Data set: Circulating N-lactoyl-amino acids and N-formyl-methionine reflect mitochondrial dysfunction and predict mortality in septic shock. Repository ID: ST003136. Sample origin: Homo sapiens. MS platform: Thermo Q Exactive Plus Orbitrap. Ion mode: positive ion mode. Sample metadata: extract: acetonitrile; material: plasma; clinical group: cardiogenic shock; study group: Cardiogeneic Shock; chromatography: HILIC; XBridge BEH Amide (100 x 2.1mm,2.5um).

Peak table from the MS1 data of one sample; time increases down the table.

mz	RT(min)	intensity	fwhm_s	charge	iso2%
213.005	5.56	4.5e5	5	-	-
136.887	5.56	3.0e5	12	-	-
403.942	5.56	2.9e5	6	-	-
307.963	5.56	2.4e5	5	-	-
136.995	5.56	2.2e5	9	-	-
248.002	5.56	2.1e5	6	-	-
245.944	5.56	2.1e5	6	-	-
238.919	5.56	1.9e5	13	-	-
441.958	5.56	1.7e5	6	-	-
86.909	5.56	1.7e5	16	-	-
768.715	5.56	1.2e5	8	-	-
180.878	5.56	1.1e5	14	-	-
234.797	5.56	9.0e4	9	-	-
176.797	5.56	8.8e4	13	-	-
176.861	5.56	6.5e4	12	-	-
152.022	5.58	6.2e5	6	-	-
155.041	5.58	3.3e5	5	-	-
175.049	5.58	3.0e5	6	-	-
325.926	5.58	2.0e5	5	-	-
98.926	5.58	1.9e5	15	-	-
245.053	5.58	1.9e5	5	-	-
227.949	5.60	3.5e5	7	-	-
241.095	5.60	1.6e5	5	-	-
176.886	5.60	1.5e5	14	-	-
203.139	5.60	1.3e5	8	-	-
140.918	5.60	1.1e5	16	-	-
396.022	5.62	7.5e5	3	-	-
474.764	5.62	2.8e5	7	-	-
152.037	5.62	2.2e5	7	-	-
278.830	5.62	2.0e5	10	-	-
300.043	5.62	1.9e5	5	-	-
276.928	5.62	1.9e5	5	-	-
670.714	5.62	1.5e5	13	-	-
79.990	5.62	1.3e5	18	-	-
189.993	5.62	1.2e5	6	-	-
634.740	5.62	1.2e5	5	-	-
100.076	5.62	1.1e5	12	-	-
338.832	5.62	1.1e5	5	-	-
96.044	5.62	8.5e4	5	-	-
232.842	5.64	8.4e5	9	-	-
276.831	5.64	6.9e5	8	-	-
178.951	5.64	5.8e5	6	-	-
376.788	5.64	5.0e5	7	-	-
118.061	5.64	4.7e5	7	-	-
197.975	5.64	3.8e5	6	-	-
316.785	5.64	3.5e5	7	-	-
210.122	5.64	3.4e5	5	-	-
414.743	5.64	2.8e5	6	-	-
175.108	5.64	2.8e5	6	-	-
234.840	5.64	2.6e5	7	-	-
201.066	5.64	2.2e5	4	-	-
476.743	5.64	2.0e5	8	-	-
370.753	5.64	1.9e5	6	-	-
378.786	5.64	1.7e5	7	-	-
288.075	5.64	1.3e5	5	-	-
156.017	5.64	1.1e5	5	-	-
478.742	5.64	9.4e4	5	-	-
372.752	5.64	8.2e4	5	-	-
452.698	5.64	6.7e4	5	-	-
531.335	5.66	7.7e5	4	-	-
540.391	5.66	6.7e5	5	-	-
233.933	5.66	4.8e5	5	-	-
184.094	5.66	2.4e5	5	-	-
576.699	5.66	1.4e5	5	-	-
124.087	5.66	1.2e5	8	-	-
124.039	5.66	9.6e4	7	-	-
126.055	5.66	8.2e4	8	-	-
355.012	5.68	5.0e5	6	-	-
103.039	5.68	4.0e5	5	-	-
237.181	5.68	3.9e5	5	-	-
246.237	5.68	3.2e5	6	-	-
392.967	5.68	2.7e5	5	-	-
116.107	5.68	2.6e5	6	-	-
178.086	5.68	1.7e5	5	-	-
85.028	5.68	1.6e5	5	-	-
88.039	5.68	8.5e4	7	-	-
130.086	5.68	8.0e4	7	-	-
102.091	5.70	6.0e5	7	-	-
111.148	5.70	3.4e5	5	-	-
229.154	5.70	1.9e5	4	-	-
111.055	5.70	1.1e5	12	-	-
180.003	5.72	8.7e5	4	-	-
162.899	5.72	6.8e5	4	-	-
144.102	5.72	4.0e5	5	-	-
220.941	5.72	3.8e5	6	-	-
554.942	5.74	9.1e5	6	-	-
137.029	5.74	8.2e5	6	-	-
337.035	5.74	7.6e5	5	-	-
78.046	5.74	7.4e5	6	-	-
76.039	5.74	6.5e5	7	-	-
282.071	5.74	6.3e5	5	-	-
122.964	5.74	5.1e5	6	-	-
128.959	5.74	5.0e5	8	-	-
156.042	5.74	5.0e5	13	-	-
348.100	5.74	4.9e5	5	-	-
246.032	5.74	4.8e5	6	-	-
339.038	5.74	3.4e5	5	-	-
244.960	5.74	2.7e5	10	-	-
214.056	5.74	2.2e5	7	-	-
104.987	5.76	7.7e5	3	-	-
134.019	5.76	7.5e5	7	-	-
391.980	5.76	7.4e5	7	-	-
472.939	5.76	7.4e5	7	-	-
389.973	5.76	6.9e5	6	-	-
328.035	5.76	6.8e5	6	-	-
636.945	5.76	6.4e5	7	-	-
637.988	5.76	6.0e5	3	-	-
257.143	5.76	5.9e5	6	-	-
471.976	5.76	4.8e5	5	-	-
718.947	5.76	4.8e5	5	-	-
299.983	5.76	4.7e5	5	-	-
473.983	5.76	4.6e5	5	-	-
546.955	5.76	4.6e5	7	-	-
301.990	5.76	4.4e5	5	-	-
535.497	5.76	4.1e5	5	-	-
587.957	5.76	3.0e5	7	-	-
546.474	5.76	2.7e5	7	-	-
361.019	5.76	2.1e5	7	-	-
439.160	5.76	2.1e5	6	-	-
669.959	5.76	2.0e5	13	-	-
612.020	5.78	7.8e5	6	-	-
694.986	5.78	6.8e5	7	-	-
186.984	5.78	6.3e5	17	-	-
555.985	5.78	6.0e5	5	-	-
694.024	5.78	5.7e5	6	-	-
553.979	5.78	5.4e5	5	-	-
635.982	5.78	5.3e5	5	-	-
696.030	5.78	5.1e5	5	-	-
717.984	5.78	4.9e5	5	-	-
576.498	5.78	4.7e5	5	-	-
534.492	5.78	4.4e5	5	-	-
628.958	5.78	4.2e5	9	-	-
616.977	5.78	4.2e5	6	-	-
776.990	5.78	4.0e5	5	-	-
575.976	5.78	3.9e5	17	-	-
776.026	5.78	3.7e5	7	-	-
778.032	5.78	3.7e5	5	-	-
698.981	5.78	3.7e5	11	-	-
534.974	5.78	3.4e5	6	-	-
710.961	5.78	3.3e5	9	-	-
629.481	5.78	3.1e5	5	-	-
298.025	5.78	3.1e5	6	-	-
558.455	5.78	3.1e5	5	-	-
858.991	5.78	3.0e5	7	-	-
78.106	5.78	3.0e5	5	-	-
128.947	5.78	2.8e5	16	-	-
492.042	5.78	2.7e5	6	-	-
670.482	5.78	2.5e5	7	-	-
739.981	5.78	2.4e5	7	-	-
882.952	5.78	2.3e5	6	-	-
640.939	5.78	2.1e5	17	-	-
216.022	5.78	1.8e5	6	-	-
662.474	5.80	6.6e5	20	-	-
500.991	5.80	5.6e5	17	-	-
105.003	5.80	4.3e5	6	-	-
949.484	5.80	4.1e5	16	2	-
244.954	5.80	3.8e5	31	-	-
989.984	5.80	3.8e5	8	-	-
858.030	5.80	2.6e5	5	-	-
80.948	5.80	1.4e5	13	-	-
791.899	5.80	1.2e5	8	-	-
691.495	5.82	8.2e5	13	-	-
744.477	5.82	7.7e5	13	2	-
703.476	5.82	6.6e5	20	-	-
638.011	5.82	6.3e5	10	-	-
147.022	5.82	5.6e5	33	-	-
420.201	5.82	4.9e5	7	-	-
761.518	5.82	3.9e5	7	-	-
84.555	5.82	3.6e5	7	-	-
920.464	5.82	3.5e5	16	-	-
908.482	5.82	3.4e5	9	-	-
186.980	5.82	3.1e5	15	-	-
973.445	5.82	3.0e5	8	-	-
879.965	5.82	2.4e5	10	-	-
826.980	5.82	2.0e5	10	-	-
855.000	5.84	8.9e5	10	2	-
720.015	5.84	6.6e5	9	2	-
896.001	5.84	6.4e5	10	2	-
78.107	5.84	3.7e5	7	-	-
978.004	5.84	3.7e5	8	2	-
884.020	5.84	3.2e5	7	-	-
255.986	5.84	2.7e5	18	-	-
135.003	5.84	2.4e5	33	-	-
138.013	5.84	1.7e5	11	-	-
336.986	5.85	7.9e5	22	-	-
732.497	5.85	7.7e5	11	-	-
802.019	5.85	7.5e5	9	-	-
785.479	5.85	6.7e5	9	-	-
937.003	5.85	5.7e5	9	2	-
960.964	5.85	5.2e5	17	2	-
105.028	5.85	4.9e5	10	-	-
514.967	5.85	3.6e5	10	-	-
802.518	5.85	2.9e5	7	-	-
679.515	5.85	2.8e5	7	-	-
365.105	5.85	2.6e5	5	-	-
657.979	5.85	1.8e5	13	-	-
606.955	5.85	1.8e5	6	-	-
246.951	5.85	1.6e5	11	-	-
418.988	5.87	8.4e5	18	-	-
229.155	5.87	8.0e5	5	-	-
